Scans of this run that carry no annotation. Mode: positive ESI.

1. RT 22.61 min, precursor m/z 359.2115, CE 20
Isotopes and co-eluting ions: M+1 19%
m/z, Abundance
359.215, 100
43.054, 21
250.962, 20
254.901, 19
245.955, 14
300.984, 13
51.051, 5
130.089, 5
163.023, 5
172.009, 5
210.854, 5
230.118, 5
247.941, 5
258.288, 5
308.770, 5
325.132, 5

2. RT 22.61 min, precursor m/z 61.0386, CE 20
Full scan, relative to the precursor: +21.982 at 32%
m/z, Abundance
53.646, 100

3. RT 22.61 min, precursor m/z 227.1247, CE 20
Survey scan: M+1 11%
m/z, Abundance
184.054, 100
121.100, 74
45.034, 68
204.004, 46
103.998, 16
108.998, 16
115.931, 16
202.799, 16

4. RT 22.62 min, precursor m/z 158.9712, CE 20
m/z, Abundance
56.941, 100
55.933, 71
155.071, 32
130.978, 31
150.976, 20
72.937, 18
56.963, 15
142.997, 5

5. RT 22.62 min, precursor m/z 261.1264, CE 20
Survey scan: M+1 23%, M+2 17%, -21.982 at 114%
m/z, Abundance
43.055, 100
56.939, 96
55.933, 75
130.980, 63
261.126, 53
172.859, 50
225.063, 40
92.984, 13
105.940, 13
150.062, 13
190.020, 13
212.262, 13
252.855, 13

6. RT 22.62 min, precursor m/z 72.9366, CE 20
m/z, Abundance
55.933, 100
72.937, 17
49.719, 4
51.240, 4
60.135, 4
62.773, 4

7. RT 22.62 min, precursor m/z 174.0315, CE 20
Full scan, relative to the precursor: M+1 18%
m/z, Abundance
132.901, 100
43.859, 32
46.347, 32
47.536, 32
52.502, 32
65.264, 32
67.642, 32
68.462, 32
80.353, 32
82.073, 32
82.234, 32
82.567, 32
85.607, 32
107.657, 32
118.689, 32
154.363, 32

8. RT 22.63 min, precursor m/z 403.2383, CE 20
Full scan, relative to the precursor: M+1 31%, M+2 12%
m/z, Abundance
403.242, 100
61.049, 24
343.937, 24
367.111, 22
114.955, 21
300.870, 13
297.886, 13
373.095, 7
58.993, 6
174.035, 6
182.110, 6
210.927, 6
301.148, 6
370.985, 6
371.185, 6
396.431, 6
397.232, 6

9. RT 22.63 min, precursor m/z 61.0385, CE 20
m/z, Abundance
42.007, 100

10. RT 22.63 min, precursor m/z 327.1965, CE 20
m/z, Abundance
43.017, 100
53.937, 87
121.063, 65
169.056, 54
154.963, 44
183.099, 38
184.939, 31
71.092, 24
177.990, 19
278.822, 19
71.077, 13
144.913, 13
176.858, 13

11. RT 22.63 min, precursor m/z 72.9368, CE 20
m/z, Abundance
55.934, 100
55.947, 32
40.333, 7
41.407, 7
51.680, 7
52.192, 7
53.476, 7
57.849, 7
62.849, 7
66.438, 7

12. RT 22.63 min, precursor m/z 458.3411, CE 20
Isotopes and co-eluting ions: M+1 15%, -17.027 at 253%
m/z, Abundance
45.032, 100
165.088, 80
209.112, 78
221.900, 78
441.327, 57
398.220, 37
41.966, 17
54.041, 17
85.889, 17
91.872, 17
95.916, 17
97.934, 17
131.124, 17
159.192, 17
184.971, 17
219.779, 17
238.951, 17
260.921, 17
283.138, 17
339.179, 17
340.083, 17
366.756, 17

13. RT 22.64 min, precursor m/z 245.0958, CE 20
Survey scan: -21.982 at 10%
m/z, Abundance
67.052, 100
44.012, 75
55.933, 66
71.078, 57
64.994, 18
52.033, 16
119.899, 16
173.990, 16
191.122, 16

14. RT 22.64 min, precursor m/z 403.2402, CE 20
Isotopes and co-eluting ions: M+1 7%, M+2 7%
m/z, Abundance
403.238, 100
273.250, 63
367.244, 38
251.954, 29
278.888, 29
65.961, 9
114.856, 9
246.261, 9
281.055, 9
328.679, 9
329.158, 9
338.716, 9
352.176, 9
371.185, 9
389.725, 9

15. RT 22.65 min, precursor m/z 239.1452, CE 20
m/z, Abundance
45.034, 100
179.969, 25
61.042, 21
44.025, 17
89.057, 17
164.002, 15
58.939, 13
70.957, 12
45.751, 5
43.460, 3
71.917, 3
75.410, 3
87.864, 3
97.025, 3
99.835, 3
101.715, 3
104.049, 3
108.852, 3
112.860, 3
135.907, 3
143.603, 3
198.994, 3

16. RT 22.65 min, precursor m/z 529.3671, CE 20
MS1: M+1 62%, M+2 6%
m/z, Abundance
46.038, 100
45.033, 83
294.847, 77
245.839, 32
165.091, 29
95.000, 12
138.067, 12
145.193, 12
154.887, 12
185.780, 12
226.943, 12
235.292, 12
338.138, 12
351.681, 12
374.025, 12
464.807, 12
509.430, 12

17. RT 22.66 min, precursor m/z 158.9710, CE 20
m/z, Abundance
55.933, 100
70.957, 66
56.941, 38
86.943, 9
121.915, 6
46.536, 6
51.132, 6
112.705, 6
113.539, 6

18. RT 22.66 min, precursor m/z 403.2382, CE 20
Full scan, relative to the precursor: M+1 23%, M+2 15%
m/z, Abundance
403.241, 100
251.870, 38
57.067, 20
260.824, 9
82.016, 7
119.913, 7
188.202, 7
317.111, 7
346.723, 7

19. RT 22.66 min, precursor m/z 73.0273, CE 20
m/z, Abundance
55.933, 100
44.132, 26
45.269, 26
56.660, 26

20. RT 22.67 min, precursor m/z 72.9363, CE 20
m/z, Abundance
55.933, 100
72.937, 68
44.958, 14
54.189, 14
55.044, 14

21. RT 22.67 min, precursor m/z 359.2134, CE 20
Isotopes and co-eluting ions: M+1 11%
m/z, Abundance
57.067, 100
43.055, 71
60.898, 16
118.103, 16
180.096, 16
189.185, 16
208.056, 16
231.742, 16
257.813, 16
272.269, 16
281.002, 16
286.150, 16
293.352, 16

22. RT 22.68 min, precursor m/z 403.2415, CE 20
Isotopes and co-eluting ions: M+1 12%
m/z, Abundance
403.240, 100
206.845, 66
196.017, 55
67.950, 12
98.885, 12
167.110, 12
194.192, 12
197.951, 12
301.718, 12
341.777, 12
370.338, 12

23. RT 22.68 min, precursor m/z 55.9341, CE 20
m/z, Abundance
55.935, 100
45.398, 8
46.908, 8
48.825, 8

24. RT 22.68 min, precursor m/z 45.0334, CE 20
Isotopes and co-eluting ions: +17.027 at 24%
m/z, Abundance
45.032, 100

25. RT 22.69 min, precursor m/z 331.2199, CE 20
m/z, Abundance
43.054, 100
331.220, 59
235.957, 57
287.868, 46
130.974, 37
165.160, 36
208.002, 32
45.032, 31
238.011, 31
93.053, 30
55.934, 30
234.916, 30
168.922, 28
72.936, 27
57.068, 26
157.940, 22
169.919, 22
241.953, 22
90.946, 21
229.970, 21
174.030, 19
183.909, 17

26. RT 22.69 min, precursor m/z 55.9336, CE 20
m/z, Abundance
55.933, 100
48.156, 21
54.011, 21

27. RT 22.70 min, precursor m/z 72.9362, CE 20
m/z, Abundance
72.936, 100
55.933, 26
56.933, 26
53.734, 12
59.778, 12
61.420, 12
64.373, 12

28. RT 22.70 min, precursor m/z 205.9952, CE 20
m/z, Abundance
56.942, 100
43.017, 67
48.962, 18
133.031, 18
194.010, 18

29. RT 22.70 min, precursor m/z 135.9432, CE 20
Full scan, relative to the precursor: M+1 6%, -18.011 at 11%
m/z, Abundance
56.965, 100
72.936, 76
43.618, 20
55.317, 20
57.632, 20
73.213, 20
79.631, 20
81.300, 20
100.187, 20
104.152, 20
107.572, 20
111.797, 20
124.104, 20
127.474, 20

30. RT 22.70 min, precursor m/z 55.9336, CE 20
m/z, Abundance
55.934, 100

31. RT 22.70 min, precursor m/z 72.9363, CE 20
m/z, Abundance
55.935, 100
41.364, 14
41.954, 14

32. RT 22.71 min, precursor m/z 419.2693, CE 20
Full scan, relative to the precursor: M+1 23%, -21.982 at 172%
m/z, Abundance
419.271, 100
177.126, 43
359.961, 38
61.039, 35
308.941, 30
49.908, 7
65.947, 7
77.998, 7
179.961, 7
326.676, 7
369.002, 7
383.692, 7
406.812, 7

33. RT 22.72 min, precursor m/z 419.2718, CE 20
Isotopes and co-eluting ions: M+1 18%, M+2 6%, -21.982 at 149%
m/z, Abundance
419.271, 100
374.222, 10
296.749, 9
286.845, 7
92.074, 3
260.997, 3
276.993, 3
279.032, 3
282.065, 3
285.810, 3
297.090, 3
318.058, 3
339.827, 3
411.186, 3

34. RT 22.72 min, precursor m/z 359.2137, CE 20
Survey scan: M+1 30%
m/z, Abundance
359.216, 100
42.042, 81
45.041, 66
189.976, 57
224.869, 53
260.908, 41
301.077, 38
258.944, 37
302.899, 24
61.037, 22
152.984, 11
208.029, 11
321.898, 11
344.220, 11

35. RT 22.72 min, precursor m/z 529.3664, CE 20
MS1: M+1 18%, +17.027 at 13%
m/z, Abundance
45.034, 100
133.083, 78
43.057, 75
209.119, 73
90.065, 69
403.791, 67
379.801, 65
121.066, 64
247.201, 64
397.853, 45
107.059, 16
196.018, 16
282.979, 16
297.193, 16
322.778, 16
356.128, 16
360.871, 16
390.346, 16
430.329, 16
487.836, 16
496.907, 16
507.010, 16

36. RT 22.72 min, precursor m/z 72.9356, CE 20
m/z, Abundance
55.933, 100
72.936, 51
56.932, 32
42.085, 9
52.645, 9
55.448, 9
56.556, 9
62.124, 9
63.449, 9
65.631, 9

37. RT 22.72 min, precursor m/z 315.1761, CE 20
m/z, Abundance
242.015, 100
138.988, 93
61.039, 76
181.866, 61
134.963, 59
136.048, 57
148.919, 52
132.903, 48
210.006, 39
160.905, 20
155.937, 17
196.979, 17
198.794, 17
232.772, 17
236.126, 17
255.888, 17
260.881, 17
281.727, 17
286.690, 17
307.688, 17

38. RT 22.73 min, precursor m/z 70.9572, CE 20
m/z, Abundance
55.933, 100
67.560, 9

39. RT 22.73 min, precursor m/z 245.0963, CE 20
m/z, Abundance
245.096, 100
196.931, 73
226.208, 38
54.011, 17
108.008, 17
147.131, 17
169.901, 17
199.971, 17

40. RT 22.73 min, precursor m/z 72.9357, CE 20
m/z, Abundance
55.934, 100
72.937, 20
40.144, 6
64.774, 6

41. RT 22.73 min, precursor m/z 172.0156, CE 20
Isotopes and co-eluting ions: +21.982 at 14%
m/z, Abundance
100.034, 100
55.054, 78
92.887, 24
122.064, 24
128.871, 24
148.894, 24

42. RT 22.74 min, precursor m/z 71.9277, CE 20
m/z, Abundance
55.933, 100
55.017, 34
71.927, 20
55.550, 17
51.243, 8

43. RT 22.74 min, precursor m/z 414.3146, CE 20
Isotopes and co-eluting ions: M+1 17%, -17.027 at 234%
m/z, Abundance
271.146, 100
87.044, 98
227.125, 91
45.031, 70
89.056, 60
227.980, 55
272.151, 51
312.819, 43
236.826, 38
354.830, 36
326.870, 32
65.913, 17
103.960, 17
136.006, 17
198.238, 17
203.818, 17
220.084, 17
236.049, 17
247.229, 17
283.079, 17
287.897, 17
315.774, 17

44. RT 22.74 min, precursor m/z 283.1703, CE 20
m/z, Abundance
45.033, 100
57.069, 47
83.085, 35
195.032, 29
55.053, 26
69.070, 26
192.976, 26
135.112, 23
43.054, 23
46.052, 23
191.177, 22
97.098, 21
226.261, 19
177.159, 17
165.165, 17
177.987, 15
158.013, 7
91.390, 6
73.027, 6
91.042, 5

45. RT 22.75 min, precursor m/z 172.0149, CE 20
m/z, Abundance
41.414, 100
45.735, 100
51.484, 100
57.620, 100
62.399, 100
63.409, 100
67.384, 100
77.093, 100
87.095, 100
87.458, 100
88.197, 100
89.210, 100
106.073, 100
117.690, 100
118.202, 100
147.730, 100

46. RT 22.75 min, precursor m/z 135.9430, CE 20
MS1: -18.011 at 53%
m/z, Abundance
60.985, 100
63.001, 55
46.008, 15
134.077, 15

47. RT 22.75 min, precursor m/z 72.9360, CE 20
m/z, Abundance
71.180, 100
50.657, 90
51.954, 90
54.263, 90
56.282, 90
59.305, 90

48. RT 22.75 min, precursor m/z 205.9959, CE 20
m/z, Abundance
57.069, 100
48.567, 18
55.529, 18
87.423, 18
89.846, 18
92.584, 18
142.741, 18
162.850, 18
178.031, 18
203.323, 18

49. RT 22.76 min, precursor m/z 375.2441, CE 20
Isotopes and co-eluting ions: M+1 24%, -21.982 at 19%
m/z, Abundance
375.245, 100
249.108, 8
247.201, 8
268.254, 3
263.033, 3
65.092, 2
100.048, 2
112.060, 2
114.994, 2
177.964, 2

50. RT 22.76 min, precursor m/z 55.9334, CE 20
m/z, Abundance
55.933, 100
52.654, 16

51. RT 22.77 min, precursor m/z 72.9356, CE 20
m/z, Abundance
72.936, 100
46.804, 20
58.848, 20
63.561, 20
67.301, 20

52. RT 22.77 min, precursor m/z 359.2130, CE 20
m/z, Abundance
298.984, 100
81.028, 36
82.941, 36
89.097, 36
104.113, 36
146.830, 36
331.975, 36
336.936, 36
347.918, 36
349.879, 36

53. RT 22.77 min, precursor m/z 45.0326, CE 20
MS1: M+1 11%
m/z, Abundance
45.032, 100

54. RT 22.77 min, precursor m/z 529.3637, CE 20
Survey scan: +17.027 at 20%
m/z, Abundance
115.055, 100
209.112, 75
285.903, 75
45.031, 56
529.362, 48
347.927, 47
343.872, 38
315.183, 16
68.075, 14
91.872, 14
219.784, 14
270.032, 14
298.864, 14
375.071, 14
413.823, 14
416.892, 14
418.356, 14
427.016, 14
445.511, 14
487.868, 14
491.317, 14

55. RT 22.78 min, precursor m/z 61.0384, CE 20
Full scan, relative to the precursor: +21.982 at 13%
m/z, Abundance
40.327, 100

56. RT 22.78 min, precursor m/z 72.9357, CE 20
m/z, Abundance
72.936, 100
55.934, 93
59.031, 13

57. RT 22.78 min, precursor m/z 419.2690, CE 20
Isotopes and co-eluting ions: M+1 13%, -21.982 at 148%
m/z, Abundance
419.271, 100
61.039, 40
213.903, 25
116.965, 24
338.886, 18
315.010, 12
52.946, 5
75.919, 5
107.969, 5
122.126, 5
169.897, 5
381.767, 5

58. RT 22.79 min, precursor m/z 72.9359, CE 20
m/z, Abundance
55.934, 100
72.935, 40
52.864, 8
57.343, 8
67.175, 8

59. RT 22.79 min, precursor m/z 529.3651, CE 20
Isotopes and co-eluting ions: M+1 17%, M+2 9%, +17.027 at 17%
m/z, Abundance
45.033, 100
157.038, 38
529.366, 35
381.791, 34
398.863, 33
167.141, 32
485.388, 22
59.972, 9
64.003, 9
196.029, 9
227.986, 9
255.120, 9
305.086, 9
317.940, 9
412.385, 9
456.855, 9
481.363, 9
483.261, 9
498.478, 9

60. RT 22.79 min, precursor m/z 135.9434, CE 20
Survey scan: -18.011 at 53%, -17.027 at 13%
m/z, Abundance
41.202, 100
49.839, 100
56.631, 100
78.368, 100
86.318, 100
89.572, 100
92.065, 100
103.588, 100
119.130, 100

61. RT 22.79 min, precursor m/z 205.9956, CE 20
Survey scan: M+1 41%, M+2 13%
m/z, Abundance
40.591, 100
50.193, 100
64.578, 100
71.289, 100
141.441, 100
158.828, 100
182.889, 100

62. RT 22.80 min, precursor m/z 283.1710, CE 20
m/z, Abundance
45.033, 100
57.068, 31
45.042, 28
41.038, 26
69.068, 18
167.140, 16
67.053, 16
73.025, 16
218.151, 16
83.081, 15
53.038, 15
43.056, 13
72.938, 12
119.934, 11
73.045, 11
55.053, 10
202.920, 10
265.210, 7
120.940, 6
47.131, 4
45.540, 2
59.070, 2

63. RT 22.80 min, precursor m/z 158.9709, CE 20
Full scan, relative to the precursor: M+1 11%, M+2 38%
m/z, Abundance
56.941, 100
54.946, 58
55.932, 54
55.944, 39

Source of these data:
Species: Homo sapiens
MS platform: Bruker TIMS tof MS
Preparation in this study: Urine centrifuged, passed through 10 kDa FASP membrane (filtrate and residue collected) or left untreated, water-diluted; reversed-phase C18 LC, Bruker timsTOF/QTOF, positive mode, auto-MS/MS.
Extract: FASP filtrate
Material: urine
This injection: sample source: Urine; factor: Metabolite peak Area
Data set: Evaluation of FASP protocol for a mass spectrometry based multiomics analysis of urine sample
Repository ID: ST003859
